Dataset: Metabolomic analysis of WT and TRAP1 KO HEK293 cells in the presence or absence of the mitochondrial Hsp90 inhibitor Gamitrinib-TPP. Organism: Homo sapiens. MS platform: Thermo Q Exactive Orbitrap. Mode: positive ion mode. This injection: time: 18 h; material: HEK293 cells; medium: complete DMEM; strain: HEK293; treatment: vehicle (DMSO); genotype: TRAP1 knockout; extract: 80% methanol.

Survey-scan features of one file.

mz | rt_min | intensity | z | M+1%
144.927 | 8.35 | 2.3e5 | - | -
148.993 | 8.35 | 1.2e5 | - | -
148.097 | 8.35 | 1.2e5 | - | -
189.970 | 8.35 | 7.5e4 | - | -
147.959 | 8.35 | 4.7e4 | - | -
234.918 | 8.35 | 3.4e4 | - | -
278.955 | 8.35 | 2.2e4 | - | -
190.020 | 8.35 | 1.9e4 | - | -
250.949 | 8.35 | 1.8e4 | - | -
271.973 | 8.35 | 1.5e4 | - | -
146.019 | 8.38 | 2.0e5 | 1 | 5
262.982 | 8.38 | 1.6e5 | 1 | 8
247.004 | 8.38 | 1.1e5 | 1 | 11
206.027 | 8.38 | 1.0e5 | 1 | 12
225.029 | 8.38 | 5.6e4 | - | -
123.941 | 8.38 | 4.8e4 | - | -
329.006 | 8.38 | 4.5e4 | - | -
344.985 | 8.38 | 4.2e4 | - | -
265.956 | 8.38 | 3.9e4 | - | -
302.974 | 8.38 | 3.5e4 | - | -
304.008 | 8.38 | 3.1e4 | - | -
158.081 | 8.38 | 2.9e4 | - | -
224.979 | 8.38 | 2.9e4 | - | -
232.937 | 8.38 | 2.2e4 | - | -
237.979 | 8.38 | 2.0e4 | - | -
205.918 | 8.38 | 1.9e4 | - | -
295.934 | 8.38 | 1.7e4 | - | -
347.959 | 8.38 | 1.7e4 | - | -
202.969 | 8.38 | 1.6e4 | - | -
96.922 | 8.38 | 1.5e4 | - | -
403.916 | 8.38 | 1.5e4 | - | -
229.905 | 8.38 | 1.5e4 | - | -
289.917 | 8.38 | 1.4e4 | - | -
186.995 | 8.40 | 1.1e5 | - | -
160.133 | 8.40 | 4.1e4 | - | -
229.962 | 8.40 | 3.5e4 | - | -
213.931 | 8.40 | 3.5e4 | - | -
226.988 | 8.40 | 3.3e4 | - | -
180.978 | 8.40 | 3.2e4 | - | -
266.006 | 8.40 | 2.9e4 | - | -
407.887 | 8.40 | 2.8e4 | - | -
521.886 | 8.40 | 2.0e4 | - | -
208.918 | 8.40 | 1.8e4 | - | -
185.059 | 8.40 | 1.4e4 | - | -
192.944 | 8.42 | 5.6e4 | - | -
240.109 | 8.42 | 1.6e4 | - | -
202.056 | 8.42 | 1.5e4 | - | -
165.925 | 8.44 | 2.5e4 | - | -
107.967 | 8.46 | 2.1e5 | - | -
224.128 | 8.46 | 1.0e5 | - | -
278.029 | 8.46 | 1.9e4 | - | -
287.020 | 8.46 | 1.7e4 | - | -
184.003 | 8.46 | 1.5e4 | - | -
167.048 | 8.49 | 1.4e5 | - | -
263.085 | 8.49 | 7.2e4 | - | -
247.028 | 8.49 | 6.9e4 | - | -
244.053 | 8.49 | 6.8e4 | - | -
202.043 | 8.49 | 6.2e4 | - | -
320.039 | 8.49 | 4.7e4 | - | -
261.069 | 8.49 | 2.9e4 | - | -
282.037 | 8.49 | 2.0e4 | - | -
220.009 | 8.49 | 2.0e4 | - | -
268.014 | 8.49 | 1.6e4 | - | -
329.030 | 8.49 | 1.5e4 | - | -
279.063 | 8.51 | 1.0e5 | - | -
241.103 | 8.51 | 5.9e4 | - | -
257.081 | 8.51 | 5.2e4 | - | -
178.024 | 8.51 | 3.8e4 | - | -
336.120 | 8.51 | 2.3e4 | - | -
301.111 | 8.51 | 2.3e4 | - | -
375.081 | 8.51 | 2.0e4 | - | -
216.123 | 8.51 | 2.0e4 | - | -
284.046 | 8.51 | 1.9e4 | - | -
361.119 | 8.51 | 1.8e4 | - | -
318.024 | 8.51 | 1.8e4 | - | -
285.004 | 8.51 | 1.5e4 | - | -
116.065 | 8.53 | 2.1e5 | - | -
117.068 | 8.53 | 1.4e5 | - | -
187.108 | 8.53 | 1.3e5 | 1 | 15
245.012 | 8.53 | 7.2e4 | - | -
200.027 | 8.53 | 5.4e4 | - | -
277.047 | 8.53 | 4.8e4 | - | -
299.095 | 8.53 | 4.7e4 | - | -
217.118 | 8.53 | 4.6e4 | - | -
242.037 | 8.53 | 4.5e4 | - | -
334.104 | 8.53 | 3.4e4 | - | -
314.139 | 8.53 | 2.5e4 | - | -
244.079 | 8.53 | 2.3e4 | - | -
153.065 | 8.53 | 2.1e4 | - | -
262.091 | 8.53 | 2.1e4 | - | -
217.993 | 8.53 | 2.0e4 | - | -
437.973 | 8.53 | 1.7e4 | - | -
258.040 | 8.53 | 1.6e4 | - | -
118.075 | 8.55 | 1.5e5 | - | -
118.082 | 8.55 | 1.1e5 | - | -
116.064 | 8.55 | 1.0e5 | - | -
312.123 | 8.55 | 6.2e4 | - | -
297.080 | 8.55 | 4.5e4 | - | -
198.087 | 8.55 | 4.2e4 | - | -
118.093 | 8.55 | 3.1e4 | - | -
166.107 | 8.55 | 3.0e4 | - | -
353.099 | 8.55 | 3.0e4 | - | -
157.134 | 8.55 | 2.4e4 | - | -
331.117 | 8.55 | 2.1e4 | - | -
109.076 | 8.55 | 2.0e4 | - | -
343.969 | 8.55 | 1.5e4 | - | -
186.087 | 8.57 | 1.1e5 | - | -
239.087 | 8.57 | 6.6e4 | - | -
176.008 | 8.57 | 6.1e4 | - | -
313.075 | 8.57 | 5.2e4 | - | -
396.036 | 8.57 | 4.8e4 | - | -
274.965 | 8.57 | 3.4e4 | - | -
89.107 | 8.57 | 2.8e4 | - | -
386.159 | 8.57 | 2.2e4 | - | -
369.017 | 8.57 | 1.6e4 | - | -
98.096 | 8.57 | 1.5e4 | - | -
258.991 | 8.59 | 1.8e5 | - | -
219.097 | 8.59 | 1.1e5 | - | -
326.102 | 8.59 | 7.4e4 | - | -
406.143 | 8.59 | 5.5e4 | - | -
422.120 | 8.59 | 4.7e4 | - | -
374.054 | 8.59 | 4.1e4 | - | -
426.122 | 8.59 | 3.9e4 | - | -
96.081 | 8.59 | 3.4e4 | - | -
348.084 | 8.59 | 3.0e4 | - | -
263.061 | 8.59 | 2.8e4 | - | -
426.109 | 8.59 | 2.7e4 | - | -
200.049 | 8.59 | 2.6e4 | - | -
561.040 | 8.59 | 2.5e4 | - | -
428.125 | 8.59 | 2.3e4 | - | -
127.112 | 8.59 | 2.1e4 | - | -
448.104 | 8.59 | 1.9e4 | - | -
333.040 | 8.59 | 1.9e4 | - | -
131.090 | 8.59 | 1.7e4 | - | -
257.053 | 8.59 | 1.5e4 | - | -
311.059 | 8.61 | 2.3e5 | 1 | 10
138.052 | 8.61 | 1.8e5 | - | -
255.065 | 8.61 | 1.3e5 | - | -
410.015 | 8.61 | 7.2e4 | - | -
384.161 | 8.61 | 3.0e4 | - | -
288.203 | 8.61 | 2.8e4 | - | -
75.055 | 8.61 | 2.6e4 | - | -
332.106 | 8.61 | 2.5e4 | - | -
442.086 | 8.61 | 2.5e4 | - | -
310.107 | 8.61 | 2.3e4 | - | -
112.087 | 8.61 | 2.3e4 | - | -
334.160 | 8.61 | 2.0e4 | - | -
133.063 | 8.61 | 1.8e4 | - | -
149.071 | 8.61 | 1.7e4 | - | -
306.081 | 8.61 | 1.7e4 | - | -
156.102 | 8.63 | 2.3e5 | 1 | 9
159.113 | 8.63 | 1.4e5 | - | -
241.079 | 8.63 | 1.2e5 | - | -
118.090 | 8.63 | 9.5e4 | - | -
382.145 | 8.63 | 4.8e4 | - | -
420.105 | 8.63 | 4.7e4 | - | -
338.014 | 8.63 | 3.9e4 | - | -
700.172 | 8.63 | 3.7e4 | - | -
214.038 | 8.63 | 3.4e4 | - | -
253.116 | 8.63 | 3.3e4 | - | -
533.170 | 8.63 | 2.8e4 | - | -
175.119 | 8.63 | 2.8e4 | - | -
235.080 | 8.63 | 2.4e4 | - | -
194.048 | 8.63 | 2.3e4 | - | -
425.989 | 8.63 | 2.2e4 | - | -
245.149 | 8.63 | 2.1e4 | - | -
246.108 | 8.63 | 2.0e4 | - | -
119.093 | 8.63 | 1.9e4 | - | -
194.118 | 8.65 | 1.8e5 | - | -
341.012 | 8.65 | 1.6e5 | - | -
289.077 | 8.65 | 1.5e5 | - | -
324.086 | 8.65 | 1.4e5 | 1 | 15
404.140 | 8.65 | 1.3e5 | 1 | 19
462.083 | 8.65 | 1.2e5 | - | -
250.051 | 8.65 | 1.0e5 | - | -
398.123 | 8.65 | 1.0e5 | - | -
231.134 | 8.65 | 9.6e4 | - | -
327.158 | 8.65 | 9.5e4 | - | -
434.084 | 8.65 | 8.0e4 | - | -
154.026 | 8.65 | 7.7e4 | - | -
201.061 | 8.65 | 6.8e4 | - | -
549.147 | 8.65 | 5.8e4 | - | -
214.091 | 8.65 | 5.0e4 | - | -
492.037 | 8.65 | 4.9e4 | - | -
412.102 | 8.65 | 4.2e4 | - | -
571.129 | 8.65 | 4.0e4 | - | -
607.090 | 8.65 | 3.4e4 | - | -
418.107 | 8.65 | 3.4e4 | - | -
400.139 | 8.65 | 3.3e4 | - | -
180.044 | 8.65 | 3.3e4 | - | -
310.071 | 8.65 | 3.3e4 | - | -
308.109 | 8.65 | 3.1e4 | - | -
778.111 | 8.65 | 3.0e4 | - | -
327.104 | 8.65 | 3.0e4 | - | -
194.085 | 8.65 | 2.9e4 | - | -
267.095 | 8.65 | 2.6e4 | - | -
219.019 | 8.65 | 2.6e4 | - | -
440.088 | 8.65 | 2.5e4 | - | -
527.166 | 8.65 | 2.4e4 | - | -
172.097 | 8.65 | 2.3e4 | - | -
414.118 | 8.65 | 2.1e4 | - | -
347.035 | 8.65 | 1.9e4 | - | -
112.112 | 8.65 | 1.5e4 | - | -
476.063 | 8.67 | 1.8e5 | 1 | 21
440.101 | 8.67 | 1.7e5 | 1 | 19
160.097 | 8.67 | 1.6e5 | - | -
404.127 | 8.67 | 6.8e4 | 1 | 30
373.975 | 8.67 | 6.1e4 | - | -
569.130 | 8.67 | 6.0e4 | - | -
190.107 | 8.67 | 5.8e4 | - | -
585.108 | 8.67 | 5.5e4 | - | -
621.069 | 8.67 | 4.6e4 | - | -
605.090 | 8.67 | 4.1e4 | - | -
448.064 | 8.67 | 3.8e4 | - | -
643.061 | 8.67 | 3.4e4 | - | -
261.088 | 8.67 | 3.1e4 | - | -
613.107 | 8.67 | 2.9e4 | - | -
294.093 | 8.67 | 2.9e4 | - | -
563.127 | 8.67 | 2.7e4 | - | -
736.133 | 8.67 | 2.3e4 | - | -
205.118 | 8.67 | 1.9e4 | - | -
189.988 | 8.69 | 1.8e5 | - | -
116.076 | 8.69 | 1.8e5 | - | -
627.087 | 8.69 | 1.4e5 | 1 | 22
192.074 | 8.69 | 9.4e4 | - | -
454.080 | 8.69 | 7.1e4 | - | -
360.047 | 8.69 | 7.1e4 | - | -
239.106 | 8.69 | 7.1e4 | - | -
591.128 | 8.69 | 4.9e4 | - | -
385.101 | 8.69 | 4.4e4 | - | -
319.030 | 8.69 | 3.8e4 | - | -
772.094 | 8.69 | 3.1e4 | - | -
396.125 | 8.69 | 3.0e4 | - | -
758.114 | 8.69 | 2.0e4 | - | -
330.091 | 8.69 | 1.8e4 | - | -
152.032 | 8.69 | 1.8e4 | - | -
143.107 | 8.69 | 1.8e4 | - | -
456.065 | 8.69 | 1.8e4 | - | -
451.952 | 8.72 | 3.2e4 | - | -
346.068 | 8.72 | 3.1e4 | - | -
282.119 | 8.72 | 2.3e4 | - | -
706.188 | 8.72 | 2.2e4 | - | -
231.143 | 8.72 | 2.1e4 | - | -
319.021 | 8.72 | 1.9e4 | - | -
161.092 | 8.72 | 1.9e4 | - | -
191.986 | 8.72 | 1.9e4 | - | -
186.112 | 8.72 | 1.6e4 | - | -
122.060 | 8.72 | 1.4e4 | - | -
130.050 | 8.74 | 2.1e5 | - | -
269.044 | 8.74 | 7.6e4 | - | -
253.067 | 8.74 | 4.2e4 | - | -
338.066 | 8.74 | 3.8e4 | - | -
262.128 | 8.74 | 2.9e4 | - | -
347.020 | 8.74 | 2.8e4 | - | -
117.102 | 8.74 | 2.4e4 | - | -
171.089 | 8.74 | 2.1e4 | - | -
214.056 | 8.74 | 2.0e4 | - | -
342.015 | 8.74 | 1.9e4 | - | -
495.959 | 8.74 | 1.9e4 | - | -
372.979 | 8.74 | 1.7e4 | - | -
202.107 | 8.74 | 1.4e4 | - | -
158.092 | 8.76 | 1.0e5 | - | -
203.139 | 8.76 | 9.5e4 | 1 | 12
152.071 | 8.76 | 6.1e4 | - | -
171.076 | 8.76 | 3.4e4 | - | -
382.996 | 8.76 | 2.8e4 | - | -
207.088 | 8.76 | 2.5e4 | - | -
470.045 | 8.76 | 2.3e4 | - | -
387.044 | 8.76 | 2.0e4 | - | -
333.040 | 8.76 | 1.6e4 | - | -
216.123 | 8.76 | 1.4e4 | - | -
344.070 | 8.78 | 3.1e4 | - | -
365.063 | 8.78 | 2.8e4 | - | -
385.046 | 8.78 | 1.8e4 | - | -
281.142 | 8.78 | 1.7e4 | - | -
265.177 | 8.78 | 1.5e4 | - | -
136.022 | 8.78 | 1.4e4 | - | -
143.082 | 8.80 | 5.4e4 | - | -
318.023 | 8.80 | 1.6e4 | - | -
195.996 | 8.82 | 1.0e5 | - | -
211.970 | 8.82 | 4.0e4 | - | -
249.016 | 8.82 | 2.4e4 | - | -
409.020 | 8.82 | 2.3e4 | - | -
275.049 | 8.82 | 2.3e4 | - | -
271.990 | 8.82 | 2.3e4 | - | -
401.024 | 8.82 | 2.1e4 | - | -
294.043 | 8.82 | 1.6e4 | - | -
271.982 | 8.82 | 1.5e4 | - | -
256.017 | 8.84 | 1.2e5 | - | -
214.006 | 8.84 | 7.6e4 | - | -
334.093 | 8.84 | 6.3e4 | - | -
231.972 | 8.84 | 5.3e4 | - | -
291.026 | 8.84 | 4.6e4 | - | -
332.003 | 8.84 | 3.0e4 | - | -
105.074 | 8.84 | 2.0e4 | - | -
277.999 | 8.84 | 1.8e4 | - | -
341.978 | 8.84 | 1.7e4 | - | -
253.954 | 8.84 | 1.5e4 | - | -
295.952 | 8.84 | 1.4e4 | - | -
312.111 | 8.87 | 1.1e5 | 1 | 12
279.978 | 8.87 | 4.6e4 | - | -
316.025 | 8.87 | 2.7e4 | - | -
133.982 | 8.87 | 2.2e4 | - | -
356.075 | 8.87 | 2.1e4 | - | -
366.917 | 8.87 | 1.4e4 | - | -
116.118 | 8.89 | 4.8e4 | - | -
343.049 | 8.89 | 1.6e4 | - | -
233.969 | 8.89 | 1.4e4 | - | -
229.155 | 8.93 | 8.8e4 | 1 | 17
309.138 | 8.93 | 3.7e4 | - | -
338.884 | 8.93 | 2.8e4 | - | -
304.899 | 8.93 | 2.1e4 | - | -
246.181 | 8.93 | 1.9e4 | - | -
96.922 | 8.93 | 1.5e4 | - | -
211.069 | 8.95 | 1.8e5 | 1 | 8
179.994 | 8.95 | 4.1e4 | - | -
196.097 | 8.95 | 2.8e4 | - | -
172.060 | 8.95 | 1.9e4 | - | -
278.955 | 8.95 | 1.8e4 | - | -
147.959 | 8.95 | 1.7e4 | - | -
265.956 | 8.95 | 1.6e4 | - | -
344.892 | 8.95 | 1.4e4 | - | -
354.077 | 8.95 | 1.4e4 | - | -
189.087 | 8.98 | 1.4e5 | 1 | 9
262.982 | 8.98 | 1.3e5 | - | -
247.004 | 8.98 | 9.2e4 | 1 | 14
250.949 | 8.98 | 2.9e4 | - | -
202.056 | 8.98 | 2.2e4 | - | -
256.175 | 8.98 | 1.8e4 | - | -
186.912 | 8.98 | 1.7e4 | - | -
200.997 | 8.98 | 1.5e4 | - | -
274.015 | 8.98 | 1.5e4 | - | -
286.996 | 8.98 | 1.5e4 | - | -
290.269 | 8.98 | 1.4e4 | - | -
229.962 | 8.98 | 1.4e4 | - | -
113.107 | 8.98 | 1.4e4 | - | -
286.943 | 9.00 | 2.5e4 | - | -
296.918 | 9.00 | 2.2e4 | - | -
153.066 | 9.00 | 2.0e4 | - | -
156.042 | 9.00 | 1.6e4 | - | -
213.931 | 9.00 | 1.5e4 | - | -
268.060 | 9.00 | 1.4e4 | - | -
166.051 | 9.02 | 1.1e5 | - | -
182.048 | 9.02 | 9.5e4 | - | -
304.008 | 9.02 | 3.9e4 | - | -
301.020 | 9.02 | 3.0e4 | - | -
189.970 | 9.02 | 2.8e4 | - | -
227.069 | 9.02 | 2.7e4 | - | -
220.971 | 9.02 | 2.6e4 | - | -
129.957 | 9.02 | 2.1e4 | - | -
226.012 | 9.02 | 2.1e4 | - | -
250.891 | 9.02 | 2.1e4 | - | -
213.113 | 9.02 | 2.0e4 | - | -
154.086 | 9.02 | 1.9e4 | - | -
202.006 | 9.02 | 1.9e4 | - | -
296.009 | 9.02 | 1.9e4 | - | -
147.998 | 9.02 | 1.9e4 | - | -
226.073 | 9.02 | 1.7e4 | - | -
229.980 | 9.02 | 1.5e4 | - | -
225.029 | 9.02 | 1.5e4 | - | -
153.102 | 9.02 | 1.4e4 | - | -
323.040 | 9.02 | 1.4e4 | - | -
182.032 | 9.04 | 1.4e5 | - | -
162.102 | 9.04 | 1.2e5 | - | -
162.100 | 9.04 | 8.6e4 | - | -
208.075 | 9.04 | 7.6e4 | - | -
232.017 | 9.04 | 5.7e4 | - | -
207.078 | 9.04 | 5.2e4 | - | -
274.027 | 9.04 | 4.7e4 | - | -
350.013 | 9.04 | 2.7e4 | - | -
426.987 | 9.04 | 2.1e4 | - | -
309.037 | 9.04 | 1.9e4 | - | -
149.023 | 9.04 | 1.8e4 | - | -
379.993 | 9.04 | 1.8e4 | - | -
147.022 | 9.04 | 1.7e4 | - | -
244.191 | 9.04 | 1.6e4 | - | -
288.030 | 9.04 | 1.6e4 | - | -
102.066 | 9.04 | 1.4e4 | - | -
186.995 | 9.06 | 1.3e5 | - | -
183.061 | 9.06 | 1.2e5 | - | -
279.038 | 9.06 | 5.7e4 | - | -
155.118 | 9.06 | 5.6e4 | - | -
344.984 | 9.06 | 4.8e4 | - | -
189.123 | 9.06 | 4.3e4 | - | -
285.043 | 9.06 | 3.7e4 | - | -
297.989 | 9.06 | 3.1e4 | - | -
187.180 | 9.06 | 2.5e4 | - | -
263.031 | 9.06 | 2.4e4 | - | -
208.025 | 9.06 | 2.0e4 | - | -
147.053 | 9.06 | 1.7e4 | - | -
280.139 | 9.08 | 1.1e5 | - | -
207.998 | 9.08 | 9.4e4 | - | -
320.065 | 9.08 | 6.5e4 | - | -
124.024 | 9.08 | 5.1e4 | - | -
252.033 | 9.08 | 3.9e4 | - | -
224.088 | 9.08 | 3.5e4 | - | -
240.065 | 9.08 | 3.5e4 | - | -
152.082 | 9.08 | 3.3e4 | - | -
268.010 | 9.08 | 3.2e4 | - | -
202.969 | 9.08 | 2.1e4 | - | -
